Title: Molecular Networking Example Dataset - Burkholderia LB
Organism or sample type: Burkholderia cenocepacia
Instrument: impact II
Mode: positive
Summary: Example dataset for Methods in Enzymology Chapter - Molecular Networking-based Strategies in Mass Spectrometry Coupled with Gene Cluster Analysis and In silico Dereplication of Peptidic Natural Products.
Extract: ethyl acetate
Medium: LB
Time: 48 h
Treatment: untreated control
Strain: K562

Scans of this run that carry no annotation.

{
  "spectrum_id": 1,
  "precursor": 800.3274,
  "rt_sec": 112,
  "mz": [280.097, 345.076, 540.212, 410.154, 605.192, 283.105],
  "rel": [100, 22, 21, 9, 7, 5]
}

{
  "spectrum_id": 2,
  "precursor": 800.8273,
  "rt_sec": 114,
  "mz": [280.097, 540.213, 345.076, 410.155],
  "rel": [100, 22, 14, 9]
}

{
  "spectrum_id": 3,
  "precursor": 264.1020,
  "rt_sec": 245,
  "mz": [264.104, 219.090, 91.054, 160.051],
  "rel": [100, 24, 7, 7]
}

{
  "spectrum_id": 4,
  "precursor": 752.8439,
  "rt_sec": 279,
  "mz": [264.102, 508.222, 386.161],
  "rel": [100, 17, 14]
}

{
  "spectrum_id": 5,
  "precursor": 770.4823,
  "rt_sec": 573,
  "mz": [398.241, 376.259, 395.233, 393.286, 582.859, 404.239],
  "rel": [100, 19, 11, 10, 7, 5]
}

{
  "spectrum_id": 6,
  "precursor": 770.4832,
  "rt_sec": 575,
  "mz": [398.240, 376.258, 393.285, 395.231, 582.857, 404.237],
  "rel": [100, 18, 10, 9, 5, 4]
}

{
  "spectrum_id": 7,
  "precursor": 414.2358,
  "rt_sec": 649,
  "mz": [414.235, 119.085, 396.225, 135.080],
  "rel": [100, 69, 22, 6]
}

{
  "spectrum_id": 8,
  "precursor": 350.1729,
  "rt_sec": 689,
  "mz": [136.052, 124.111, 350.172, 138.049],
  "rel": [100, 45, 38, 19]
}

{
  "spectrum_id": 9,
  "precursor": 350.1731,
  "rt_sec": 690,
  "mz": [136.052, 124.112, 350.172, 138.049, 81.069],
  "rel": [100, 46, 39, 22, 5]
}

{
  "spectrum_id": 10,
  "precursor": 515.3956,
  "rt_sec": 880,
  "mz": [350.258, 231.143, 515.396, 112.028, 223.049, 387.242, 295.195, 313.206, 131.001, 331.214, 85.101],
  "rel": [100, 44, 35, 27, 20, 20, 19, 12, 12, 7, 5]
}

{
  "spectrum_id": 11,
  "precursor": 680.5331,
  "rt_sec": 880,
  "mz": [353.266, 350.258, 515.397, 231.143],
  "rel": [100, 66, 27, 11]
}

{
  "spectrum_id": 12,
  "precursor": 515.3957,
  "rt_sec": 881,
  "mz": [350.257, 231.143, 515.395, 112.028, 223.049, 387.242, 295.194, 131.001, 313.205, 331.216, 85.101],
  "rel": [100, 36, 34, 26, 21, 18, 17, 13, 12, 6, 5]
}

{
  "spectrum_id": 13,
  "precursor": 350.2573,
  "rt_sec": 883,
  "mz": [350.258, 131.001, 295.194, 313.205, 112.028, 231.142, 71.084],
  "rel": [100, 36, 29, 20, 13, 10, 4]
}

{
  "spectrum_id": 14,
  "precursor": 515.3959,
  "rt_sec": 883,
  "mz": [350.257, 231.143, 515.395, 112.028, 295.195, 387.241, 131.001, 313.204, 240.148, 85.101],
  "rel": [100, 40, 34, 27, 20, 17, 12, 12, 5, 4]
}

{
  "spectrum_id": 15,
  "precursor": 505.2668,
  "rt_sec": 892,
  "mz": [136.052, 505.267, 124.112, 138.049],
  "rel": [100, 33, 23, 14]
}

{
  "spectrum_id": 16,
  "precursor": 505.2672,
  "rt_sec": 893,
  "mz": [136.052, 505.267, 124.112, 138.049, 162.068],
  "rel": [100, 31, 25, 17, 4]
}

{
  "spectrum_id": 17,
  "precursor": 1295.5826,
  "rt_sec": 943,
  "mz": [659.288, 1295.587, 660.292, 1293.081, 977.939, 637.305, 974.939],
  "rel": [100, 47, 35, 20, 12, 10, 6]
}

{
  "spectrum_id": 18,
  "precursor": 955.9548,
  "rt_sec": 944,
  "mz": [637.307, 581.244],
  "rel": [100, 33]
}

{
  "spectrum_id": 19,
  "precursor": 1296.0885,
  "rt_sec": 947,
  "mz": [659.288, 660.292, 977.436, 1293.588, 637.305],
  "rel": [100, 32, 15, 7, 7]
}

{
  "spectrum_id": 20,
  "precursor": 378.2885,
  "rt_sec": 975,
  "mz": [378.289, 131.001, 323.227, 341.238, 223.049],
  "rel": [100, 52, 35, 25, 12]
}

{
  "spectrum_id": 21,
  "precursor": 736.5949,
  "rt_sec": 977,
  "mz": [381.297, 378.289, 557.442],
  "rel": [100, 33, 15]
}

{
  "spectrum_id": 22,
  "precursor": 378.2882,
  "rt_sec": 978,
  "mz": [378.288, 131.001, 323.226, 341.236, 223.049, 95.086],
  "rel": [100, 41, 26, 23, 10, 9]
}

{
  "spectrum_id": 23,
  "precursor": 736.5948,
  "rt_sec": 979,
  "mz": [381.297, 378.289, 557.442, 245.158, 563.503],
  "rel": [100, 30, 16, 5, 4]
}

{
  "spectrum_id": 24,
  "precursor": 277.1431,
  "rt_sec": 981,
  "mz": [124.112, 136.052, 230.135, 74.059],
  "rel": [100, 53, 15, 5]
}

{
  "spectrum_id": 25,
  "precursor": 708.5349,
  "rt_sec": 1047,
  "mz": [365.303, 708.539, 180.086],
  "rel": [100, 46, 22]
}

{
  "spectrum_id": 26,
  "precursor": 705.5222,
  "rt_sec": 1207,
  "mz": [703.454, 563.503, 95.085],
  "rel": [100, 35, 6]
}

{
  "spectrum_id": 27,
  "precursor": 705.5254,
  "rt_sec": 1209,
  "mz": [703.454, 563.503, 95.085, 83.085, 109.101, 294.279, 239.237, 121.101, 135.116],
  "rel": [100, 71, 11, 8, 7, 7, 5, 4, 4]
}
